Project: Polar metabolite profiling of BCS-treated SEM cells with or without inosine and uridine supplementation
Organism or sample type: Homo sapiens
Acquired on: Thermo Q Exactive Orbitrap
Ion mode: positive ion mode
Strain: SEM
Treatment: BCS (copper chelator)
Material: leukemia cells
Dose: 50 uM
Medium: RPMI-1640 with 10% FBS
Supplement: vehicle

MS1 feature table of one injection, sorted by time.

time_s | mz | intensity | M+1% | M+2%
235 | 414.043 | 3.8e5 | - | -
235 | 217.140 | 1.6e5 | - | -
235 | 118.088 | 1.5e5 | - | -
235 | 178.118 | 1.2e5 | - | -
235 | 577.413 | 1.2e5 | - | -
235 | 171.103 | 1.1e5 | - | -
235 | 84.620 | 1.1e5 | - | -
235 | 267.083 | 1.0e5 | - | -
235 | 237.196 | 7.5e4 | - | -
235 | 356.280 | 6.9e4 | - | -
235 | 807.516 | 6.6e4 | - | -
236 | 118.065 | 2.2e5 | - | -
236 | 140.079 | 2.1e5 | - | -
236 | 845.438 | 1.6e5 | - | -
236 | 736.431 | 8.5e4 | - | -
236 | 862.624 | 8.0e4 | - | -
236 | 415.096 | 7.9e4 | - | -
237 | 572.085 | 1.8e5 | - | -
237 | 103.054 | 1.4e5 | - | -
237 | 174.107 | 1.3e5 | - | -
237 | 179.064 | 1.2e5 | - | -
237 | 117.087 | 9.1e4 | - | -
237 | 749.622 | 6.9e4 | - | -
237 | 84.284 | 5.4e4 | - | -
238 | 752.515 | 9.8e4 | - | -
238 | 368.316 | 7.3e4 | - | -
238 | 90.055 | 7.2e4 | - | -
238 | 731.606 | 6.0e4 | - | -
240 | 461.207 | 1.4e5 | - | -
240 | 90.547 | 1.2e5 | - | -
240 | 310.310 | 1.1e5 | - | -
240 | 167.093 | 6.8e4 | - | -
241 | 255.043 | 6.4e5 | - | -
241 | 184.006 | 1.6e5 | - | -
241 | 176.107 | 1.1e5 | - | -
242 | 91.054 | 1.7e5 | - | -
242 | 548.504 | 1.3e5 | - | -
242 | 800.615 | 9.0e4 | - | -
242 | 203.103 | 8.4e4 | - | -
242 | 228.232 | 8.1e4 | - | -
242 | 178.086 | 7.1e4 | - | -
242 | 237.164 | 6.0e4 | - | -
243 | 414.222 | 3.9e5 | - | -
243 | 413.911 | 1.6e5 | - | -
243 | 681.482 | 1.1e5 | - | -
243 | 830.906 | 7.7e4 | - | -
243 | 168.092 | 6.7e4 | - | -
244 | 175.144 | 3.7e5 | - | -
244 | 164.143 | 1.4e5 | - | -
244 | 87.399 | 1.1e5 | - | -
244 | 216.087 | 1.1e5 | - | -
244 | 256.263 | 9.0e4 | - | -
244 | 327.077 | 5.3e4 | - | -
245 | 414.042 | 5.9e5 | - | -
245 | 201.087 | 2.4e5 | - | -
245 | 869.942 | 1.4e5 | - | -
245 | 90.218 | 1.2e5 | - | -
245 | 368.425 | 1.1e5 | - | -
245 | 72.050 | 9.9e4 | - | -
245 | 614.483 | 9.6e4 | - | -
245 | 378.170 | 7.2e4 | - | -
245 | 166.098 | 6.6e4 | - | -
246 | 213.160 | 8.1e4 | - | -
246 | 419.000 | 7.6e4 | - | -
246 | 621.438 | 7.6e4 | - | -
246 | 282.279 | 6.9e4 | - | -
246 | 184.097 | 6.5e4 | - | -
248 | 90.547 | 1.1e5 | - | -
248 | 816.643 | 1.0e5 | - | -
248 | 297.135 | 7.8e4 | - | -
248 | 184.133 | 7.7e4 | - | -
249 | 125.071 | 2.3e5 | - | -
249 | 205.071 | 1.7e5 | - | -
249 | 217.071 | 1.5e5 | - | -
249 | 809.898 | 1.2e5 | - | -
249 | 72.050 | 9.8e4 | - | -
249 | 142.123 | 8.5e4 | - | -
249 | 815.973 | 8.4e4 | - | -
249 | 362.973 | 7.5e4 | - | -
249 | 276.144 | 6.5e4 | - | -
249 | 284.294 | 6.4e4 | - | -
249 | 396.200 | 5.7e4 | - | -
250 | 414.066 | 1.5e5 | - | -
250 | 74.060 | 1.2e5 | - | -
250 | 174.185 | 9.0e4 | - | -
250 | 188.128 | 6.7e4 | - | -
250 | 245.095 | 6.6e4 | - | -
250 | 128.034 | 5.8e4 | - | -
250 | 139.050 | 5.5e4 | - | -
251 | 120.065 | 6.3e5 | - | -
251 | 141.139 | 3.2e5 | - | -
251 | 158.190 | 2.2e5 | - | -
251 | 87.399 | 1.1e5 | - | -
251 | 101.071 | 1.0e5 | - | -
251 | 294.115 | 9.8e4 | - | -
251 | 231.097 | 9.5e4 | - | -
252 | 205.126 | 3.1e5 | - | -
252 | 413.952 | 3.1e5 | - | -
252 | 610.983 | 1.0e5 | - | -
252 | 447.347 | 1.0e5 | - | -
252 | 84.620 | 8.8e4 | - | -
252 | 213.123 | 8.7e4 | - | -
253 | 537.192 | 1.1e5 | - | -
254 | 413.773 | 2.7e5 | - | -
254 | 560.046 | 1.9e5 | - | -
254 | 400.304 | 7.7e4 | - | -
256 | 270.315 | 2.5e5 | - | -
256 | 144.102 | 1.9e5 | - | -
256 | 767.539 | 9.5e4 | - | -
256 | 183.076 | 6.3e4 | - | -
257 | 71.939 | 1.9e5 | - | -
257 | 235.081 | 6.7e4 | - | -
258 | 621.439 | 9.5e4 | - | -
258 | 206.066 | 8.8e4 | - | -
258 | 381.169 | 8.4e4 | - | -
259 | 132.107 | 1.6e5 | - | -
259 | 215.139 | 9.9e4 | - | -
259 | 432.279 | 8.6e4 | - | -
259 | 142.063 | 7.5e4 | - | -
259 | 493.981 | 6.9e4 | - | -
259 | 139.125 | 6.9e4 | - | -
259 | 368.315 | 6.5e4 | - | -
259 | 141.123 | 4.8e4 | - | -
259 | 181.159 | 4.7e4 | - | -
260 | 138.122 | 1.2e5 | - | -
260 | 242.284 | 9.6e4 | - | -
260 | 577.413 | 8.6e4 | - | -
260 | 220.112 | 7.7e4 | - | -
261 | 171.076 | 8.0e4 | - | -
262 | 122.096 | 7.1e5 | - | -
262 | 83.060 | 4.2e5 | - | -
262 | 90.218 | 1.3e5 | - | -
262 | 132.065 | 6.6e4 | - | -
262 | 134.109 | 5.8e4 | - | -
262 | 167.034 | 5.2e4 | - | -
262 | 87.735 | 4.6e4 | - | -
264 | 173.129 | 1.7e5 | - | -
264 | 368.264 | 9.2e4 | - | -
264 | 128.071 | 8.3e4 | - | -
264 | 167.081 | 8.0e4 | - | -
264 | 84.620 | 7.4e4 | - | -
265 | 132.107 | 1.4e5 | - | -
265 | 347.097 | 8.2e4 | - | -
265 | 284.294 | 7.8e4 | - | -
265 | 370.331 | 6.8e4 | - | -
265 | 308.097 | 5.7e4 | - | -
265 | 191.143 | 5.3e4 | - | -
266 | 173.092 | 3.7e5 | - | -
266 | 395.994 | 2.0e5 | - | -
266 | 84.044 | 1.3e5 | - | -
266 | 414.242 | 1.2e5 | - | -
266 | 371.314 | 1.1e5 | - | -
266 | 180.146 | 9.9e4 | - | -
266 | 814.685 | 6.8e4 | - | -
266 | 86.060 | 6.1e4 | - | -
267 | 413.780 | 6.8e5 | 16 | -
267 | 90.108 | 3.7e5 | - | -
267 | 544.033 | 2.8e5 | - | -
267 | 144.175 | 2.4e5 | - | -
267 | 814.974 | 2.0e5 | - | -
267 | 119.085 | 1.6e5 | - | -
267 | 203.074 | 1.5e5 | - | -
267 | 103.039 | 1.3e5 | - | -
267 | 267.084 | 1.1e5 | - | -
267 | 174.128 | 1.1e5 | - | -
267 | 149.064 | 1.1e5 | - | -
267 | 694.420 | 1.1e5 | - | -
267 | 537.192 | 8.7e4 | - | -
267 | 103.751 | 8.3e4 | - | -
267 | 256.227 | 6.7e4 | - | -
267 | 225.196 | 6.6e4 | - | -
267 | 403.234 | 6.0e4 | - | -
267 | 76.076 | 5.3e4 | - | -
268 | 414.229 | 5.6e5 | 21 | -
268 | 87.399 | 9.6e4 | - | -
268 | 163.112 | 8.0e4 | - | -
268 | 214.071 | 8.0e4 | - | -
268 | 404.308 | 7.4e4 | - | -
268 | 271.095 | 5.7e4 | - | -
269 | 414.234 | 6.2e5 | - | -
269 | 413.771 | 2.3e5 | - | -
269 | 810.055 | 2.1e5 | - | -
269 | 144.066 | 1.4e5 | - | -
269 | 340.348 | 1.2e5 | - | -
269 | 436.933 | 9.6e4 | - | -
269 | 216.196 | 7.8e4 | - | -
269 | 74.060 | 6.2e4 | - | -
271 | 194.118 | 8.5e4 | - | -
271 | 328.110 | 8.4e4 | - | -
271 | 176.110 | 7.8e4 | - | -
271 | 277.199 | 7.2e4 | - | -
271 | 152.034 | 6.4e4 | - | -
272 | 414.059 | 3.1e5 | - | -
272 | 128.107 | 1.0e5 | - | -
272 | 283.175 | 7.8e4 | - | -
272 | 115.087 | 7.3e4 | - | -
272 | 128.034 | 7.1e4 | - | -
273 | 192.087 | 7.9e5 | 9 | -
273 | 529.078 | 2.2e5 | - | -
273 | 142.050 | 2.1e5 | - | -
273 | 315.174 | 1.2e5 | - | -
273 | 362.973 | 1.1e5 | - | -
273 | 120.044 | 7.3e4 | - | -
274 | 430.001 | 2.4e5 | - | -
274 | 184.006 | 1.8e5 | - | -
274 | 266.088 | 1.3e5 | - | -
274 | 88.022 | 5.4e4 | - | -
275 | 350.985 | 2.2e5 | - | -
275 | 151.097 | 9.4e4 | - | -
275 | 766.571 | 8.2e4 | - | -
275 | 132.096 | 8.1e4 | - | -
275 | 381.967 | 8.0e4 | - | -
275 | 215.175 | 6.9e4 | - | -
275 | 90.330 | 6.6e4 | - | -
276 | 528.075 | 7.8e5 | - | -
276 | 89.995 | 4.2e5 | - | -
276 | 396.980 | 4.1e5 | - | -
276 | 810.039 | 1.6e5 | - | -
276 | 419.001 | 1.2e5 | - | -
276 | 124.039 | 1.0e5 | - | -
276 | 282.279 | 1.0e5 | - | -
277 | 150.104 | 9.8e4 | - | -
277 | 87.399 | 7.8e4 | - | -
277 | 141.123 | 7.7e4 | - | -
277 | 395.970 | 7.1e4 | - | -
277 | 421.960 | 6.6e4 | - | -
280 | 414.091 | 1.6e5 | - | -
280 | 835.603 | 9.5e4 | - | -
280 | 71.085 | 6.1e4 | - | -
280 | 117.070 | 5.8e4 | - | -
281 | 91.054 | 1.7e5 | - | -
281 | 134.109 | 1.1e5 | - | -
282 | 413.960 | 4.1e5 | - | -
282 | 103.500 | 3.9e5 | - | -
282 | 380.964 | 3.3e5 | - | -
282 | 132.107 | 1.4e5 | - | -
282 | 133.099 | 1.1e5 | - | -
282 | 183.102 | 4.7e4 | - | -
283 | 379.972 | 6.3e5 | - | -
283 | 132.096 | 1.7e5 | - | -
283 | 548.504 | 1.1e5 | - | -
283 | 84.508 | 8.9e4 | - | -
283 | 263.082 | 8.2e4 | - | -
283 | 289.072 | 7.7e4 | - | -
283 | 90.219 | 7.6e4 | - | -
284 | 157.170 | 1.7e5 | - | -
285 | 413.788 | 5.2e5 | - | -
285 | 417.997 | 4.7e5 | - | -
285 | 413.023 | 1.3e5 | - | -
285 | 198.087 | 7.7e4 | - | -
285 | 290.240 | 5.8e4 | - | -
285 | 101.071 | 5.5e4 | - | -
285 | 202.493 | 5.3e4 | - | -
287 | 414.222 | 4.0e5 | 27 | -
287 | 337.330 | 7.8e4 | - | -
287 | 226.159 | 7.6e4 | - | -
288 | 414.042 | 6.5e5 | - | -
288 | 414.233 | 6.3e5 | - | -
288 | 90.108 | 3.7e5 | - | -
288 | 335.105 | 1.2e5 | - | -
288 | 168.066 | 1.0e5 | - | -
288 | 115.075 | 6.8e4 | - | -
288 | 139.163 | 6.3e4 | - | -
288 | 337.031 | 5.6e4 | - | -
289 | 413.773 | 4.5e5 | - | -
289 | 535.092 | 3.5e5 | 25 | -
289 | 431.093 | 2.0e5 | - | -
289 | 443.041 | 1.8e5 | - | -
289 | 474.010 | 1.4e5 | - | -
289 | 120.044 | 7.0e4 | - | -
290 | 103.999 | 4.9e4 | - | -
291 | 470.069 | 4.9e5 | - | -
291 | 119.085 | 1.9e5 | - | -
291 | 512.415 | 1.3e5 | - | -
291 | 398.976 | 1.2e5 | - | -
291 | 170.081 | 1.1e5 | - | -
291 | 74.087 | 7.2e4 | - | -
292 | 186.076 | 2.5e5 | - | -
292 | 123.092 | 1.7e5 | - | -
292 | 118.090 | 1.6e5 | - | -
292 | 869.942 | 1.5e5 | - | -
292 | 415.097 | 1.4e5 | - | -
292 | 228.098 | 1.1e5 | - | -
292 | 707.540 | 1.0e5 | - | -
292 | 362.157 | 9.0e4 | - | -
292 | 447.347 | 8.6e4 | - | -
292 | 128.107 | 6.1e4 | - | -
294 | 108.044 | 2.3e5 | - | -
294 | 560.046 | 1.3e5 | - | -
294 | 275.076 | 1.2e5 | - | -
294 | 206.066 | 1.2e5 | - | -
294 | 294.116 | 1.1e5 | - | -
295 | 138.116 | 6.6e5 | - | -
295 | 185.092 | 6.3e5 | - | -
295 | 219.097 | 6.2e5 | - | -
295 | 155.069 | 6.0e5 | - | -
295 | 162.076 | 4.4e5 | - | -
295 | 255.043 | 3.5e5 | - | -
295 | 231.097 | 2.8e5 | - | -
295 | 125.071 | 1.8e5 | - | -
295 | 91.107 | 1.7e5 | - | -
295 | 221.092 | 1.6e5 | - | -
295 | 189.087 | 1.5e5 | - | -
295 | 216.087 | 1.4e5 | - | -
295 | 158.045 | 1.3e5 | - | -
295 | 818.929 | 1.2e5 | - | -
295 | 705.582 | 1.2e5 | - | -
295 | 250.092 | 1.1e5 | - | -
295 | 87.399 | 1.1e5 | - | -
295 | 261.060 | 1.0e5 | - | -
295 | 131.082 | 9.2e4 | - | -
295 | 198.087 | 8.3e4 | - | -
295 | 199.144 | 8.3e4 | - | -
295 | 111.055 | 6.7e4 | - | -
296 | 289.072 | 2.7e5 | - | -
296 | 219.057 | 1.6e5 | - | -
296 | 400.305 | 1.5e5 | - | -
296 | 132.062 | 1.1e5 | - | -
296 | 775.638 | 1.0e5 | - | -
296 | 484.255 | 1.0e5 | - | -
296 | 151.097 | 1.0e5 | - | -
296 | 227.103 | 1.0e5 | - | -
296 | 791.624 | 9.8e4 | - | -
296 | 790.557 | 8.1e4 | - | -
296 | 172.116 | 5.8e4 | - | -
297 | 237.196 | 2.9e5 | - | -
297 | 71.939 | 2.4e5 | - | -
297 | 84.508 | 1.7e5 | - | -
297 | 112.050 | 1.4e5 | - | -
297 | 719.576 | 1.2e5 | - | -
297 | 72.050 | 1.1e5 | - | -
297 | 143.081 | 1.0e5 | - | -
297 | 533.388 | 9.6e4 | - | -
297 | 167.082 | 9.0e4 | - | -
297 | 274.274 | 9.0e4 | - | -
297 | 84.620 | 7.7e4 | - | -
297 | 174.076 | 7.3e4 | - | -
297 | 434.311 | 7.1e4 | - | -
297 | 370.279 | 7.1e4 | - | -
297 | 419.112 | 7.0e4 | - | -
298 | 156.065 | 1.8e5 | - | -
298 | 314.146 | 1.3e5 | - | -
298 | 795.608 | 1.3e5 | - | -
298 | 718.537 | 1.2e5 | - | -
298 | 766.534 | 1.2e5 | - | -
298 | 577.414 | 1.2e5 | - | -
298 | 754.569 | 8.4e4 | - | -
298 | 745.592 | 8.3e4 | - | -
298 | 291.253 | 7.7e4 | - | -
298 | 798.633 | 7.3e4 | - | -
298 | 87.511 | 5.9e4 | - | -
299 | 155.075 | 1.9e5 | - | -
299 | 87.623 | 1.1e5 | - | -
299 | 87.399 | 1.0e5 | - | -
299 | 770.602 | 9.7e4 | - | -
299 | 157.079 | 9.2e4 | - | -
299 | 702.538 | 9.2e4 | - | -
299 | 125.090 | 8.6e4 | - | -
299 | 796.583 | 8.2e4 | - | -
299 | 205.127 | 8.0e4 | - | -
299 | 806.568 | 7.7e4 | - | -
300 | 156.079 | 2.1e5 | - | -
300 | 785.587 | 2.0e5 | - | -
300 | 773.586 | 1.5e5 | - | -
300 | 665.464 | 1.2e5 | - | -
300 | 368.315 | 9.8e4 | - | -
300 | 780.588 | 9.5e4 | - | -
300 | 337.329 | 8.6e4 | - | -
300 | 350.157 | 8.3e4 | - | -
302 | 127.073 | 2.0e5 | - | -
302 | 84.509 | 1.8e5 | - | -
302 | 107.065 | 1.6e5 | - | -
302 | 132.081 | 1.2e5 | - | -
302 | 151.057 | 1.0e5 | - | -
302 | 269.211 | 8.9e4 | - | -
302 | 832.585 | 8.6e4 | - | -
302 | 489.361 | 8.1e4 | - | -
302 | 236.149 | 7.1e4 | - | -
302 | 152.034 | 5.8e4 | - | -
303 | 140.044 | 4.7e5 | - | -
303 | 838.629 | 1.5e5 | - | -
303 | 570.458 | 1.5e5 | - | -
303 | 322.295 | 1.4e5 | - | -
303 | 164.092 | 1.4e5 | - | -
303 | 328.109 | 1.4e5 | - | -
303 | 621.439 | 1.2e5 | - | -
303 | 748.577 | 1.1e5 | - | -
303 | 382.999 | 1.1e5 | - | -
303 | 251.047 | 1.0e5 | - | -
303 | 259.020 | 9.6e4 | - | -
303 | 552.045 | 9.6e4 | - | -
303 | 108.060 | 8.9e4 | - | -
303 | 139.048 | 8.6e4 | - | -
303 | 272.222 | 7.4e4 | - | -
303 | 128.107 | 7.3e4 | - | -
304 | 137.045 | 4.9e5 | - | -
304 | 118.090 | 2.3e5 | - | -
304 | 358.368 | 1.5e5 | - | -
304 | 433.330 | 1.2e5 | - | -
304 | 134.031 | 8.8e4 | - | -
